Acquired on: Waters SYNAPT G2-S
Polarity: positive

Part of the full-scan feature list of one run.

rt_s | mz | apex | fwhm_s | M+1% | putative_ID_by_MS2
34 | 129.015 | 1.2e4 | 17 | - |
37 | 170.093 | 8.1e4 | 20 | - |
37 | 110.072 | 4.5e3 | 20 | - |
37 | 130.087 | 3.6e3 | 20 | - |
42 | 114.067 | 3.2e5 | 20 | - |
42 | 136.048 | 2.5e4 | 24 | - |
42 | 118.087 | 1.5e4 | 20 | - |
42 | 129.066 | 6.3e3 | 20 | - |
46 | 212.103 | 4.9e4 | 17 | - | C9H14N3O3+
46 | 110.060 | 2.3e4 | 24 | - |
46 | 144.102 | 2.2e4 | 17 | - |
46 | 124.087 | 1.2e4 | 17 | - |
46 | 164.921 | 1.0e4 | 22 | - |
46 | 171.076 | 3.9e3 | 12 | - |
46 | 269.124 | 2.5e3 | 12 | - |
51 | 153.066 | 1.2e5 | 13 | - |
51 | 136.039 | 2.5e4 | 17 | - |
51 | 142.086 | 2.4e4 | 13 | - |
51 | 137.046 | 1.7e4 | 17 | - |
51 | 184.059 | 1.4e4 | 13 | - |
51 | 182.081 | 1.4e4 | 13 | - |
51 | 124.076 | 9.9e3 | 13 | - |
51 | 130.050 | 8.7e3 | 28 | - |
51 | 126.055 | 6.9e3 | 13 | - |
51 | 112.040 | 6.5e3 | 17 | - |
51 | 152.070 | 6.5e3 | 17 | - |
51 | 158.118 | 5.4e3 | 13 | - |
51 | 196.097 | 5.1e3 | 13 | - |
51 | 116.071 | 4.7e3 | 29 | - |
51 | 100.076 | 4.5e3 | 25 | - |
51 | 217.155 | 4.2e3 | 20 | - |
51 | 125.071 | 4.0e3 | 17 | - |
51 | 169.061 | 3.7e3 | 17 | - |
51 | 170.081 | 3.5e3 | 13 | - |
51 | 252.972 | 3.3e3 | 20 | - |
51 | 108.045 | 3.2e3 | 13 | - |
51 | 144.065 | 3.1e3 | 13 | - |
51 | 198.075 | 2.6e3 | 13 | - |
51 | 154.060 | 2.5e3 | 17 | - |
51 | 114.055 | 2.3e3 | 13 | - |
54 | 215.016 | 1.0e5 | 20 | - |
54 | 142.939 | 2.7e3 | 17 | - |
59 | 367.149 | 2.2e4 | 20 | 22 |
59 | 236.998 | 1.2e4 | 20 | - |
59 | 393.981 | 1.2e4 | 15 | - |
59 | 201.956 | 1.2e4 | 20 | 8 |
59 | 423.007 | 7.0e3 | 15 | - |
59 | 437.971 | 3.1e3 | 15 | - |
59 | 247.107 | 3.0e3 | 15 | - |
59 | 231.145 | 2.6e3 | 24 | - |
62 | 139.003 | 1.5e4 | 16 | - |
62 | 199.108 | 6.4e3 | 20 | 12 |
62 | 127.039 | 4.5e3 | 37 | 9 |
62 | 157.013 | 3.7e3 | 16 | - |
62 | 181.098 | 3.1e3 | 20 | - |
66 | 160.108 | 1.8e4 | 15 | - |
66 | 344.059 | 1.4e4 | 12 | - |
66 | 290.159 | 9.8e3 | 28 | 14 |
66 | 247.129 | 5.7e3 | 20 | - |
66 | 123.045 | 5.5e3 | 15 | - |
66 | 165.055 | 5.4e3 | 12 | - |
66 | 325.053 | 4.2e3 | 33 | 18 |
66 | 180.102 | 4.1e3 | 15 | - |
66 | 367.062 | 2.8e3 | 25 | 22 |
71 | 216.032 | 1.2e4 | 13 | - |
71 | 284.020 | 8.5e3 | 13 | - |
71 | 136.076 | 7.9e3 | 16 | - |
71 | 306.001 | 4.1e3 | 25 | - |
71 | 204.064 | 3.8e3 | 16 | - |
71 | 268.970 | 3.6e3 | 12 | - |
71 | 198.073 | 2.4e3 | 20 | - |
74 | 185.067 | 5.5e3 | 16 | - |
79 | 300.106 | 5.3e3 | 16 | - |
79 | 156.138 | 3.7e3 | 16 | - |
79 | 169.134 | 3.5e3 | 16 | - |
79 | 129.055 | 3.1e3 | 16 | - |
79 | 136.931 | 2.9e3 | 53 | - |
79 | 245.161 | 2.6e3 | 16 | - |
79 | 164.107 | 2.4e3 | 21 | - |
82 | 153.066 | 1.0e5 | 12 | 7 |
82 | 174.124 | 6.5e4 | 20 | 9 |
82 | 136.040 | 1.8e4 | 16 | - |
82 | 326.086 | 1.2e4 | 16 | - |
82 | 175.048 | 5.6e3 | 16 | - |
87 | 173.079 | 2.1e4 | 15 | - |
87 | 197.067 | 1.2e4 | 28 | 10 |
87 | 218.081 | 7.0e3 | 15 | - |
87 | 181.050 | 4.9e3 | 12 | - |
87 | 143.034 | 2.5e3 | 24 | - |
87 | 149.023 | 2.4e3 | 15 | - |
90 | 343.063 | 3.4e4 | 16 | - |
90 | 276.144 | 2.2e4 | 16 | 13 |
90 | 120.081 | 2.1e4 | 16 | - |
90 | 182.068 | 1.3e4 | 16 | - |
90 | 166.050 | 1.1e4 | 16 | - |
90 | 257.113 | 8.4e3 | 16 | 17 |
90 | 239.100 | 6.6e3 | 16 | 17 |
90 | 184.059 | 6.4e3 | 12 | - |
90 | 168.063 | 6.4e3 | 20 | - |
90 | 167.032 | 4.1e3 | 16 | - |
90 | 187.058 | 3.8e3 | 20 | - |
90 | 148.040 | 3.7e3 | 16 | - |
90 | 365.044 | 3.6e3 | 20 | - |
90 | 103.055 | 2.9e3 | 16 | - |
90 | 341.048 | 2.7e3 | 24 | - |
94 | 218.139 | 1.3e4 | 15 | - |
94 | 203.082 | 1.3e4 | 15 | - |
94 | 260.149 | 1.3e4 | 12 | - |
94 | 175.087 | 6.7e3 | 15 | - |
94 | 145.050 | 5.2e3 | 15 | - |
94 | 251.137 | 3.3e3 | 20 | - |
99 | 183.052 | 2.4e5 | 16 | - | C6H7N4O3+
99 | 180.088 | 1.7e4 | 41 | - |
99 | 125.024 | 5.4e3 | 21 | - |
99 | 139.051 | 3.7e3 | 12 | - |
99 | 140.071 | 3.1e3 | 45 | - |
99 | 293.074 | 2.6e3 | 12 | - |
102 | 262.165 | 2.6e4 | 16 | - |
102 | 150.092 | 2.1e4 | 16 | - |
102 | 311.073 | 7.2e3 | 16 | - |
102 | 249.084 | 6.3e3 | 21 | - |
102 | 339.069 | 3.9e3 | 42 | - |
102 | 223.106 | 2.4e3 | 16 | - |
107 | 167.057 | 8.2e5 | 12 | - |
107 | 217.105 | 9.7e3 | 24 | - |
107 | 165.066 | 9.2e3 | 13 | - |
107 | 334.186 | 8.2e3 | 17 | - |
107 | 227.103 | 7.8e3 | 29 | - |
107 | 180.102 | 3.9e3 | 33 | - |
107 | 116.071 | 3.6e3 | 53 | - |
107 | 181.049 | 3.3e3 | 41 | - |
107 | 251.102 | 3.3e3 | 20 | - |
110 | 120.081 | 8.3e4 | 17 | - | C8H10N+
110 | 154.050 | 5.0e4 | 17 | - |
110 | 290.159 | 3.6e4 | 20 | 13 |
110 | 367.149 | 3.4e4 | 13 | - |
110 | 256.117 | 2.7e4 | 17 | - |
110 | 231.084 | 2.2e4 | 17 | - |
110 | 340.102 | 1.8e4 | 16 | - |
110 | 325.053 | 1.8e4 | 17 | - |
110 | 182.079 | 1.8e4 | 20 | - |
110 | 166.086 | 1.6e4 | 17 | - |
110 | 127.039 | 1.6e4 | 17 | - |
110 | 164.053 | 1.2e4 | 25 | - |
110 | 169.097 | 1.2e4 | 17 | - |
110 | 253.117 | 1.1e4 | 25 | - |
110 | 170.080 | 1.1e4 | 17 | - |
110 | 118.087 | 8.3e3 | 17 | - |
110 | 164.107 | 8.2e3 | 20 | - |
110 | 138.092 | 6.4e3 | 20 | - |
110 | 224.091 | 4.5e3 | 20 | - |
110 | 163.087 | 4.4e3 | 29 | - |
110 | 196.096 | 4.2e3 | 54 | - |
110 | 204.066 | 3.7e3 | 34 | - |
110 | 150.055 | 3.4e3 | 37 | - |
110 | 209.092 | 3.0e3 | 32 | - |
110 | 201.074 | 2.8e3 | 20 | - |
115 | 197.067 | 2.2e5 | 16 | - | 1,7-dimethyluric acid, C7H8N4O3 [M+H]+
115 | 302.159 | 2.0e5 | 12 | - |
115 | 242.100 | 1.2e5 | 12 | - |
115 | 148.112 | 3.7e4 | 16 | - |
115 | 184.097 | 2.1e4 | 12 | - |
115 | 174.091 | 1.9e4 | 17 | - |
115 | 274.164 | 1.6e4 | 20 | - |
115 | 129.055 | 1.4e4 | 29 | - |
115 | 171.064 | 1.2e4 | 20 | - |
115 | 192.102 | 9.9e3 | 20 | - |
115 | 238.107 | 9.9e3 | 16 | - |
115 | 152.107 | 9.7e3 | 16 | - |
115 | 237.124 | 7.6e3 | 16 | - |
115 | 279.134 | 7.0e3 | 20 | - |
115 | 222.075 | 6.4e3 | 16 | - |
115 | 220.097 | 5.4e3 | 44 | - |
115 | 194.117 | 5.3e3 | 20 | - |
115 | 218.081 | 5.1e3 | 29 | - |
115 | 206.118 | 4.8e3 | 20 | - |
115 | 107.049 | 4.6e3 | 16 | - |
115 | 232.097 | 4.5e3 | 25 | - |
115 | 192.065 | 4.5e3 | 16 | - |
115 | 208.097 | 4.2e3 | 34 | - |
115 | 206.081 | 4.0e3 | 57 | - |
115 | 234.076 | 3.9e3 | 29 | - |
115 | 243.084 | 3.9e3 | 16 | - |
115 | 135.043 | 3.3e3 | 28 | - |
115 | 254.101 | 3.3e3 | 32 | - |
115 | 274.092 | 3.2e3 | 37 | - |
115 | 124.076 | 3.2e3 | 17 | - |
115 | 182.118 | 3.2e3 | 16 | - |
115 | 213.074 | 3.0e3 | 24 | - |
115 | 240.123 | 2.8e3 | 29 | - |
115 | 286.072 | 2.7e3 | 29 | - |
115 | 230.081 | 2.7e3 | 37 | - |
115 | 245.081 | 2.6e3 | 57 | - |
115 | 241.068 | 2.5e3 | 24 | - |
119 | 181.072 | 1.6e6 | 20 | - |
119 | 207.110 | 5.2e4 | 20 | - |
119 | 132.045 | 3.5e4 | 24 | - |
119 | 314.159 | 2.6e4 | 17 | - |
119 | 201.123 | 2.5e4 | 12 | - |
119 | 195.113 | 2.0e4 | 20 | - |
119 | 255.134 | 1.1e4 | 17 | - |
119 | 126.092 | 1.1e4 | 12 | - |
119 | 130.050 | 1.1e4 | 20 | - |
119 | 369.080 | 1.0e4 | 20 | - |
119 | 172.097 | 8.1e3 | 16 | - |
119 | 164.071 | 7.7e3 | 24 | - |
119 | 229.118 | 6.2e3 | 29 | - |
119 | 250.109 | 5.8e3 | 17 | - |
119 | 367.099 | 5.5e3 | 16 | - |
119 | 178.050 | 5.5e3 | 16 | - |
119 | 153.066 | 5.2e3 | 20 | - |
119 | 157.084 | 5.1e3 | 24 | - |
119 | 267.133 | 5.0e3 | 17 | - |
119 | 176.071 | 4.9e3 | 25 | - |
119 | 155.070 | 4.8e3 | 17 | - |
119 | 154.086 | 4.1e3 | 25 | - |
119 | 110.072 | 3.9e3 | 24 | - |
119 | 222.112 | 3.6e3 | 29 | - |
119 | 224.128 | 3.6e3 | 25 | - |
119 | 122.026 | 3.4e3 | 29 | - |
119 | 178.086 | 3.3e3 | 34 | - |
119 | 178.123 | 2.9e3 | 29 | - |
119 | 292.118 | 2.7e3 | 34 | - |
122 | 188.071 | 5.8e5 | 16 | - |
122 | 146.061 | 2.6e5 | 16 | - |
122 | 316.175 | 1.9e5 | 12 | - |
122 | 151.039 | 1.0e5 | 24 | - |
122 | 144.081 | 8.4e4 | 25 | - |
122 | 118.066 | 7.2e4 | 16 | - |
122 | 302.196 | 5.5e4 | 12 | 15 |
122 | 121.029 | 4.7e4 | 34 | - |
122 | 205.097 | 4.5e4 | 20 | - |
122 | 344.206 | 3.0e4 | 16 | - |
122 | 143.072 | 2.5e4 | 20 | - |
122 | 159.092 | 1.8e4 | 45 | - |
122 | 197.092 | 1.2e4 | 20 | - |
122 | 137.060 | 1.1e4 | 29 | - |
122 | 123.044 | 1.1e4 | 16 | - |
122 | 134.061 | 1.1e4 | 16 | - |
122 | 245.100 | 1.1e4 | 20 | - |
122 | 190.086 | 9.9e3 | 16 | - |
122 | 209.128 | 9.8e3 | 24 | - |
122 | 115.054 | 9.1e3 | 32 | - |
122 | 255.084 | 7.3e3 | 20 | - |
122 | 213.124 | 6.8e3 | 24 | - |
122 | 160.076 | 6.7e3 | 16 | - |
122 | 423.089 | 6.1e3 | 20 | - |
122 | 269.110 | 5.8e3 | 29 | - |
122 | 211.108 | 5.8e3 | 32 | - |
122 | 223.058 | 5.8e3 | 16 | - |
122 | 139.039 | 5.7e3 | 20 | - |
122 | 163.039 | 5.3e3 | 37 | - |
122 | 198.113 | 5.1e3 | 32 | - |
122 | 567.130 | 5.0e3 | 25 | - |
122 | 230.117 | 4.8e3 | 20 | - |
122 | 167.070 | 4.8e3 | 20 | - |
122 | 383.095 | 4.5e3 | 37 | - |
122 | 111.045 | 4.5e3 | 20 | - |
122 | 326.159 | 4.3e3 | 17 | - |
122 | 257.100 | 4.3e3 | 20 | - |
122 | 253.068 | 3.9e3 | 29 | - |
122 | 141.055 | 3.8e3 | 24 | - |
122 | 252.123 | 3.5e3 | 29 | - |
122 | 258.077 | 3.3e3 | 29 | - |
122 | 169.049 | 3.3e3 | 34 | - |
122 | 437.105 | 3.2e3 | 41 | - |
122 | 234.113 | 2.8e3 | 32 | - |
122 | 179.082 | 2.7e3 | 20 | - |
122 | 382.112 | 2.6e3 | 29 | - |
122 | 216.102 | 2.6e3 | 20 | - |
122 | 299.109 | 2.5e3 | 24 | - |
122 | 145.065 | 2.5e3 | 41 | - |
122 | 236.128 | 2.5e3 | 29 | - |
122 | 177.103 | 2.3e3 | 29 | - |
127 | 333.115 | 8.8e4 | 25 | - |
127 | 395.094 | 6.2e4 | 17 | - |
127 | 309.142 | 3.0e4 | 17 | - |
127 | 185.081 | 3.0e4 | 17 | - |
127 | 338.087 | 2.5e4 | 20 | 26 |
127 | 162.055 | 2.0e4 | 17 | 10 |
127 | 235.107 | 1.3e4 | 12 | - |
127 | 153.055 | 1.3e4 | 17 | - |
127 | 319.136 | 1.2e4 | 16 | - |
127 | 211.058 | 1.1e4 | 12 | - |
127 | 147.044 | 1.1e4 | 20 | - |
127 | 194.081 | 8.5e3 | 20 | - |
127 | 127.039 | 8.3e3 | 20 | - |
127 | 269.150 | 7.0e3 | 25 | - |
127 | 346.222 | 6.9e3 | 24 | - |
127 | 165.055 | 6.9e3 | 20 | - |
127 | 125.060 | 6.1e3 | 20 | - |
127 | 210.112 | 5.7e3 | 29 | - |
127 | 425.141 | 5.5e3 | 37 | 28 |
127 | 195.064 | 5.3e3 | 24 | - |
127 | 295.127 | 5.0e3 | 34 | - |
127 | 261.124 | 4.6e3 | 13 | - |
127 | 352.102 | 4.3e3 | 24 | - |
127 | 377.084 | 3.8e3 | 20 | - |
127 | 295.165 | 3.7e3 | 20 | - |
127 | 236.091 | 3.3e3 | 37 | - |
127 | 262.108 | 2.9e3 | 37 | - |
127 | 123.081 | 2.8e3 | 24 | - |
127 | 119.050 | 2.8e3 | 53 | - |
127 | 210.076 | 2.6e3 | 29 | - |
127 | 208.134 | 2.4e3 | 17 | - |
127 | 246.112 | 2.4e3 | 29 | - |
131 | 272.092 | 2.7e4 | 17 | 16 |
131 | 197.128 | 1.8e4 | 17 | - |
131 | 360.201 | 1.2e4 | 17 | - |
131 | 193.049 | 6.9e3 | 29 | - |
131 | 252.085 | 6.8e3 | 22 | - |
131 | 365.084 | 6.4e3 | 29 | - |
131 | 263.139 | 6.2e3 | 25 | - |
131 | 227.139 | 6.2e3 | 24 | - |
131 | 274.108 | 4.1e3 | 24 | - |
131 | 357.114 | 4.1e3 | 17 | - |
131 | 420.129 | 3.7e3 | 29 | - |
131 | 197.080 | 3.3e3 | 32 | - |
131 | 211.095 | 3.2e3 | 12 | - |
131 | 379.100 | 3.1e3 | 12 | - |
131 | 181.086 | 2.9e3 | 49 | - |
131 | 363.068 | 2.9e3 | 12 | - |
131 | 327.141 | 2.7e3 | 17 | - |
131 | 202.086 | 2.4e3 | 37 | - |
136 | 399.127 | 2.7e4 | 17 | - |
136 | 393.078 | 1.8e4 | 29 | - |
136 | 351.068 | 1.5e4 | 17 | - |
136 | 188.107 | 1.0e4 | 25 | - |
136 | 423.126 | 8.2e3 | 13 | - |
136 | 179.070 | 7.6e3 | 25 | - |
136 | 317.119 | 6.8e3 | 29 | - |
136 | 225.074 | 6.6e3 | 41 | - |
136 | 381.079 | 6.2e3 | 20 | - |
136 | 235.058 | 5.8e3 | 22 | - |
136 | 225.123 | 5.5e3 | 20 | - |
136 | 409.110 | 4.5e3 | 22 | - |
136 | 214.087 | 3.6e3 | 25 | - |
136 | 276.085 | 3.4e3 | 32 | - |
136 | 311.146 | 3.1e3 | 37 | - |
136 | 279.093 | 2.8e3 | 57 | - |
136 | 289.124 | 2.7e3 | 29 | - |
136 | 387.162 | 2.6e3 | 24 | - |
136 | 407.093 | 2.3e3 | 24 | - |
139 | 243.134 | 2.1e5 | 17 | - |
139 | 130.050 | 1.6e5 | 12 | - |
139 | 330.191 | 3.8e4 | 12 | - |
139 | 226.108 | 3.8e4 | 17 | - |
139 | 129.066 | 2.7e4 | 20 | - |
139 | 248.091 | 2.6e4 | 15 | - |
139 | 263.103 | 2.0e4 | 29 | - |
139 | 147.077 | 1.9e4 | 20 | - |
139 | 136.076 | 1.8e4 | 12 | - |
139 | 247.108 | 1.5e4 | 12 | - |
139 | 401.141 | 1.2e4 | 17 | - |
139 | 207.065 | 1.1e4 | 17 | - |
139 | 134.060 | 1.0e4 | 17 | - |
139 | 158.060 | 7.0e3 | 20 | - |
139 | 101.071 | 5.7e3 | 29 | - |
139 | 219.113 | 5.0e3 | 20 | - |
139 | 174.055 | 3.2e3 | 29 | - |
144 | 287.100 | 4.9e5 | 15 | - | C13H16N2O4 [M+Na]+
144 | 118.066 | 3.9e5 | 15 | - |
144 | 177.055 | 9.5e4 | 15 | 10 |
144 | 145.029 | 4.6e4 | 15 | 9 |
144 | 152.071 | 3.6e4 | 15 | - |
144 | 164.071 | 2.8e4 | 15 | - |
144 | 123.044 | 2.1e4 | 15 | - |
144 | 241.104 | 1.8e4 | 20 | - |
144 | 186.054 | 1.5e4 | 17 | - |
144 | 270.074 | 1.3e4 | 15 | - |
144 | 117.034 | 1.1e4 | 20 | - |
144 | 350.086 | 1.0e4 | 25 | - |
144 | 180.066 | 9.6e3 | 15 | - |
144 | 329.105 | 9.4e3 | 25 | - |
144 | 149.060 | 8.7e3 | 29 | - |
144 | 353.083 | 8.2e3 | 29 | - |
144 | 289.105 | 6.9e3 | 15 | - |
144 | 309.083 | 6.9e3 | 12 | - |
144 | 425.177 | 6.3e3 | 17 | - |
144 | 263.089 | 3.7e3 | 37 | - |
144 | 309.131 | 3.2e3 | 49 | - |
144 | 385.110 | 2.7e3 | 41 | - |
144 | 421.110 | 2.5e3 | 37 | - |
144 | 293.099 | 2.4e3 | 25 | - |
144 | 321.132 | 2.3e3 | 15 | - |
147 | 265.116 | 2.2e5 | 20 | 11 | C13H16N2O4 [M+H]+
147 | 340.175 | 5.2e4 | 20 | 18 |
147 | 391.099 | 4.5e4 | 29 | - |
147 | 147.044 | 1.8e4 | 17 | - |
147 | 229.104 | 1.4e4 | 17 | - |
147 | 105.070 | 8.6e3 | 17 | - |
147 | 342.190 | 8.3e3 | 20 | - |
147 | 339.104 | 3.7e3 | 17 | - |
147 | 183.101 | 3.4e3 | 29 | - |
147 | 395.131 | 3.1e3 | 25 | - |
147 | 209.080 | 3.0e3 | 49 | - |
147 | 549.121 | 2.8e3 | 29 | - |
151 | 283.115 | 8.2e4 | 20 | - |
151 | 146.060 | 3.6e4 | 15 | - |
151 | 292.157 | 2.4e4 | 29 | - |
